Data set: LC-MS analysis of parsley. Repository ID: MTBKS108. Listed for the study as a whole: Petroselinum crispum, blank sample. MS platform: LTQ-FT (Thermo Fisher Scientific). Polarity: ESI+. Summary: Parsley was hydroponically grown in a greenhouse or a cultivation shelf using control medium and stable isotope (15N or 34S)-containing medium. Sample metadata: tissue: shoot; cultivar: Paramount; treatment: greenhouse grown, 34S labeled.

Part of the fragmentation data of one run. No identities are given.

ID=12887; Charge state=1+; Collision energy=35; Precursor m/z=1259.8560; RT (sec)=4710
# mz|Rel. Int. %
375.0558|20
688.4211|20
858.5066|46
948.7306|24
982.6965|100
1002.7159|26
1243.6122|29

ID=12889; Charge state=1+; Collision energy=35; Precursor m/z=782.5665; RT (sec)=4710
# mz|Rel. Int. %
476.2515|17
502.7023|75
503.5396|100
504.5452|36
520.5185|26
521.3349|43
522.1249|33
643.7700|19
766.3225|16
774.9396|31

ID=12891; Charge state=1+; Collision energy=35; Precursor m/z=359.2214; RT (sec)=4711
# mz|Rel. Int. %
106.0318|5
312.3680|6
340.4208|100
341.3384|37

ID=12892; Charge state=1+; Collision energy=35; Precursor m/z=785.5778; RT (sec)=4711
# mz|Rel. Int. %
333.1932|44
521.0962|64
521.8694|100
535.4781|50
544.0555|50
552.2610|44
647.4599|44
656.8857|55
725.3651|52
739.7446|58

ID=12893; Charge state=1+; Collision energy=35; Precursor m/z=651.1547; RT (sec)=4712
# mz|Rel. Int. %
271.0635|100
433.0631|5
519.1231|58

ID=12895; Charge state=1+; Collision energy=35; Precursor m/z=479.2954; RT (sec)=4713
# mz|Rel. Int. %
338.3356|100
461.1764|6

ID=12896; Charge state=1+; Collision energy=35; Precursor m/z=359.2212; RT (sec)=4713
# mz|Rel. Int. %
298.3727|4
340.4237|100

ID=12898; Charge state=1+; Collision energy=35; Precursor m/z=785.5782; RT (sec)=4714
# mz|Rel. Int. %
497.0271|34
502.3589|94
503.5325|77
504.7646|91
511.0327|40
521.3489|100
539.7706|45
685.4020|35
749.1761|47
768.0143|76

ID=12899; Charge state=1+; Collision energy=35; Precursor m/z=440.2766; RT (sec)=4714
# mz|Rel. Int. %
299.3469|66
379.4594|7
418.9781|7
422.1830|100

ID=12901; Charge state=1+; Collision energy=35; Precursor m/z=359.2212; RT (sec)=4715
# mz|Rel. Int. %
106.0206|4
286.3566|5
314.3222|7
340.4065|100

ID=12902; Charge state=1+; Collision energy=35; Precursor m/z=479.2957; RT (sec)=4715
# mz|Rel. Int. %
337.4594|21
338.3277|100
461.4000|5

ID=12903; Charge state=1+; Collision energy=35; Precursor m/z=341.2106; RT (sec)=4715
# mz|Rel. Int. %
149.0233|72
177.0197|15
191.0666|19
217.1053|10
241.2358|5
243.1143|76
267.2827|6
281.1861|5
285.0945|10
323.1469|100

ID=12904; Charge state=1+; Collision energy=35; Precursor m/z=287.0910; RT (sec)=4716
# mz|Rel. Int. %
202.9630|100

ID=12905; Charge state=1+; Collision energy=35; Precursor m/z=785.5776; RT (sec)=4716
# mz|Rel. Int. %
271.1481|62
413.2698|84
504.9792|65
505.7620|89
515.5208|53
519.3205|76
603.0980|63
641.6413|100
653.0057|70
767.5116|91

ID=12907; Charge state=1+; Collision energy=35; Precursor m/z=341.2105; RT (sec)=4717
# mz|Rel. Int. %
149.0375|83
177.0059|19
191.1152|24
217.1539|14
233.1235|6
243.1279|82
267.2445|7
281.1667|6
285.1470|12
323.1795|100

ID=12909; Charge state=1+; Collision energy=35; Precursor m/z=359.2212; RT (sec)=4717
# mz|Rel. Int. %
260.2058|6
286.1699|5
299.3552|9
315.3776|4
324.3498|4
341.3941|100
342.4037|50

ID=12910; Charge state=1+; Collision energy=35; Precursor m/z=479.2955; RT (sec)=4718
# mz|Rel. Int. %
338.2628|100
461.1557|7

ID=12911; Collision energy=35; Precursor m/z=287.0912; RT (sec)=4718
# mz|Rel. Int. %
202.9545|100

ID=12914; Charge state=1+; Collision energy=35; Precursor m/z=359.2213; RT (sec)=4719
# mz|Rel. Int. %
105.9829|12
178.0937|5
236.2914|4
244.2291|8
259.3199|12
260.1429|15
266.1856|5
324.1247|7
342.2942|100
345.1776|4

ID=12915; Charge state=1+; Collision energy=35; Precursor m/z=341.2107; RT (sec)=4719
# mz|Rel. Int. %
148.9883|32
149.9754|22
177.0931|6
190.9509|9
243.1477|33
244.1502|62
282.2721|6
285.9139|13
323.1779|15
324.2570|100

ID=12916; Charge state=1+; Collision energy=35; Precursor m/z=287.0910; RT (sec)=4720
# mz|Rel. Int. %
202.9454|100

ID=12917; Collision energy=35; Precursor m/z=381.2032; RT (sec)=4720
# mz|Rel. Int. %
245.1299|42
279.3066|4
297.1471|6
323.2860|18
335.1767|4
345.0782|6
363.2752|100

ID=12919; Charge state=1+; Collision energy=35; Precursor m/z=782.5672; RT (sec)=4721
# mz|Rel. Int. %
502.4659|100
520.3812|59
764.2122|5

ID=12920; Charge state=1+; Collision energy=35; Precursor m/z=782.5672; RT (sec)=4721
# mz|Rel. Int. %
326.9941|4
421.9174|7
502.2942|100
503.4485|53
520.3207|74
521.2830|17
543.2585|4
599.5219|22
600.7701|5

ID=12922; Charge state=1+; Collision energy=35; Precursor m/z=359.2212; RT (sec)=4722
# mz|Rel. Int. %
106.0852|8
258.7911|5
260.0446|9
315.0958|10
341.3957|100

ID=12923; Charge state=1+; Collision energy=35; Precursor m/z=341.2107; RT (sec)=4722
# mz|Rel. Int. %
149.0469|50
150.0505|21
177.0786|14
191.0682|13
243.1485|100
244.2084|61
285.1476|12
314.3386|21
323.1693|62
324.2284|100

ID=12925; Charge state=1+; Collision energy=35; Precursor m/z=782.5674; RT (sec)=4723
# mz|Rel. Int. %
381.2267|5
443.1848|6
449.3590|7
502.4228|100
514.3855|11
520.3901|66
558.5392|6
599.7143|11
602.9600|7
723.4757|14

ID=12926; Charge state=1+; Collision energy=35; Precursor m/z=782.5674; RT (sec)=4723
# mz|Rel. Int. %
502.3774|100
503.4679|57
520.4238|50
521.3625|20
627.6306|4

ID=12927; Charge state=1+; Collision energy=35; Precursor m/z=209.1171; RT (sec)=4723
# mz|Rel. Int. %
168.0194|36
177.0660|7
181.0462|11
194.0335|100

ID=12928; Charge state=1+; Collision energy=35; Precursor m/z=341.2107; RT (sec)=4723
# mz|Rel. Int. %
148.9838|38
150.0192|27
177.0478|10
191.0576|8
192.0461|10
243.1339|50
244.1193|66
286.2145|8
323.2431|27
324.2634|100

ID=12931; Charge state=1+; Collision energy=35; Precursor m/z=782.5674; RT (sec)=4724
# mz|Rel. Int. %
274.2651|10
361.3835|4
393.2759|8
502.3891|100
520.2153|72
599.4879|9
670.7276|7
747.4716|4
763.6952|19

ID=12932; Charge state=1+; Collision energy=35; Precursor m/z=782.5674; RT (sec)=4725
# mz|Rel. Int. %
395.1021|8
502.3868|100
503.4480|38
509.3021|5
519.7880|7
520.5893|89
521.3735|29
641.2110|6
723.6296|17
751.6089|6

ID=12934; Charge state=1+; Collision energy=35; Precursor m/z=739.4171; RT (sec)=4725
# mz|Rel. Int. %
374.3497|66
381.2645|100
383.4241|69
467.5397|65
568.5228|68
581.4348|63
691.7679|73
709.2284|66
720.4224|78
721.5486|84

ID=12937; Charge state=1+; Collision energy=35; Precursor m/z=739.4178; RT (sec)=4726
# mz|Rel. Int. %
243.1947|25
566.9634|46
573.2247|30
577.4468|27
603.3948|33
609.4824|40
637.7097|29
647.7895|65
693.5554|30
721.5335|100

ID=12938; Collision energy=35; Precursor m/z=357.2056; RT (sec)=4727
# mz|Rel. Int. %
164.9805|6
203.1833|6
271.1393|4
338.3986|100
339.2977|40
340.2860|6
347.9807|5

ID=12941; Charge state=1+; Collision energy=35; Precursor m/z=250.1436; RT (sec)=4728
# mz|Rel. Int. %
148.8362|15
166.1010|14
174.1174|31
194.2147|16
207.1511|22
218.0378|19
222.0079|50
229.1051|83
232.1289|100
235.0419|92

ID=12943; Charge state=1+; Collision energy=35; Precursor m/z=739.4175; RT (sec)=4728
# mz|Rel. Int. %
314.0581|42
327.2248|97
389.0507|50
395.2638|44
409.2889|69
492.3976|100
552.3914|45
569.8505|63
681.4975|40
720.5723|62

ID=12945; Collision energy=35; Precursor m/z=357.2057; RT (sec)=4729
# mz|Rel. Int. %
149.1901|7
294.6874|4
296.3696|21
314.3744|7
328.3203|10
338.3900|100
342.1410|4

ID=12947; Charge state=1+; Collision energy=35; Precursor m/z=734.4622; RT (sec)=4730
# mz|Rel. Int. %
253.2932|73
491.5242|31
494.1832|36
518.1811|31
522.4269|30
586.9215|36
633.3942|36
676.2046|53
715.8648|100
716.6248|81

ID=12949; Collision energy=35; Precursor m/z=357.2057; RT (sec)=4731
# mz|Rel. Int. %
148.9125|4
175.0891|6
314.3894|20
338.3892|100
339.3778|62

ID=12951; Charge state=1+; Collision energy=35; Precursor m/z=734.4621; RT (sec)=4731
# mz|Rel. Int. %
396.2597|56
415.0236|28
490.3348|58
504.1946|42
520.6378|28
555.3755|97
642.5765|56
688.8379|63
709.5148|55
716.7656|100

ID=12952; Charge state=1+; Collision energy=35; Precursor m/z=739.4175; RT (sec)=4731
# mz|Rel. Int. %
381.2343|40
496.2499|27
599.1929|42
599.8113|26
605.6707|54
668.5186|27
673.5186|31
679.3807|30
680.2719|47
722.3907|100

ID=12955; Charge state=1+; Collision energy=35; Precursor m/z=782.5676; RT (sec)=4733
# mz|Rel. Int. %
387.3693|27
502.4680|45
503.4651|100
520.3433|44
522.3594|98
549.1115|21
551.9300|42
572.4609|22
579.0967|24
593.5822|23

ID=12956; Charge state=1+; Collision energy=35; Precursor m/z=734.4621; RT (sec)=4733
# mz|Rel. Int. %
454.3033|57
479.6884|70
485.2999|57
491.5781|96
554.3747|100
562.4288|59
572.3770|62
674.5089|84
709.7507|55
716.9356|87

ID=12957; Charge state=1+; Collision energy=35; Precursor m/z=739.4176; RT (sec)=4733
# mz|Rel. Int. %
257.3025|16
280.2007|17
380.4196|21
488.4019|20
599.5712|69
606.1783|34
696.4785|18
718.0378|41
722.4246|100
723.7458|20

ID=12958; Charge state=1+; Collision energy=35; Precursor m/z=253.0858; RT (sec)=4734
# mz|Rel. Int. %
129.0861|11
150.9952|100
185.0856|6
197.0707|5
225.2234|20
235.1271|10
238.1582|26

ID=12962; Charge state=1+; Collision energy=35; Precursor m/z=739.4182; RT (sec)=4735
# mz|Rel. Int. %
320.2604|20
398.4244|16
459.8183|20
492.5473|16
495.1349|18
582.2266|24
678.2683|26
682.5309|41
708.4814|18
722.3201|100

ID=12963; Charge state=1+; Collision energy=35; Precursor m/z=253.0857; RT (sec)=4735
# mz|Rel. Int. %
128.9433|15
151.0464|100
167.0750|8
197.1226|7
225.1331|21
235.2358|7
238.1565|31

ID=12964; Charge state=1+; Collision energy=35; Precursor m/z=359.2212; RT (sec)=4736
# mz|Rel. Int. %
148.8771|5
195.8541|11
201.2014|7
203.1773|10
219.2704|7
249.2287|8
316.9289|10
341.2950|10
343.2767|100
346.0392|7

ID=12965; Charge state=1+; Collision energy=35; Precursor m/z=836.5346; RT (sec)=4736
# mz|Rel. Int. %
313.2955|100
541.2502|50
563.2493|39
573.5887|96
575.3268|16
590.8552|27
591.4861|74
801.4504|69
818.8987|61
819.5159|62

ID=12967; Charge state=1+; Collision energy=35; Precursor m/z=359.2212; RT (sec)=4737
# mz|Rel. Int. %
106.0345|6
340.3778|100
341.3631|40

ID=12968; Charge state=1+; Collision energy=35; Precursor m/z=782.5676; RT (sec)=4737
# mz|Rel. Int. %
394.0234|29
444.2968|32
502.5987|73
503.4222|26
504.5026|100
521.7142|73
522.5746|66
548.4145|44
593.3053|47
622.2886|29

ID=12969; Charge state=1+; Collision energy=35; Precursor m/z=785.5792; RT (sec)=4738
# mz|Rel. Int. %
309.0618|50
413.2216|39
427.0833|100
502.8699|37
504.4197|38
505.6028|51
547.2145|46
637.4536|43
644.5982|41
753.3419|40

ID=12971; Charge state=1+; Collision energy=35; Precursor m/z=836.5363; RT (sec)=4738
# mz|Rel. Int. %
313.3125|54
335.2040|30
541.2909|27
563.3065|41
573.5345|65
591.3000|84
765.3974|13
783.6411|14
801.4349|38
819.1391|100

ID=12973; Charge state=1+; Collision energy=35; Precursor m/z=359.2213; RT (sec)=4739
# mz|Rel. Int. %
106.0066|5
312.3536|5
314.3480|6
340.4008|100
341.4219|45

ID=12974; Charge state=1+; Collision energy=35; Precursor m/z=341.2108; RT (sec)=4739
# mz|Rel. Int. %
149.1022|96
177.1116|17
191.0300|26
215.2179|5
217.1973|14
243.1317|100
267.1578|8
281.1744|6
285.1240|13
323.1460|96

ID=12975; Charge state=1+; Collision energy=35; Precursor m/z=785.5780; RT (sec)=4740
# mz|Rel. Int. %
395.3824|70
409.3668|61
421.3199|77
427.0740|100
502.5542|93
504.4993|61
623.0583|96
644.7362|72
725.3038|94
739.1404|62

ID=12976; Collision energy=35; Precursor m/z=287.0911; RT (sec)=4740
# mz|Rel. Int. %
202.9301|100

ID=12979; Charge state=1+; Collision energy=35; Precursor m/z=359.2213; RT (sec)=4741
# mz|Rel. Int. %
106.0702|6
312.3813|6
340.4062|100

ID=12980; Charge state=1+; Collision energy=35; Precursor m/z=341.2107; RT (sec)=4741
# mz|Rel. Int. %
148.9988|89
177.0283|18
191.0326|26
217.1297|13
241.0733|6
243.1482|92
267.1812|7
281.0678|7
285.1919|13
323.1636|100
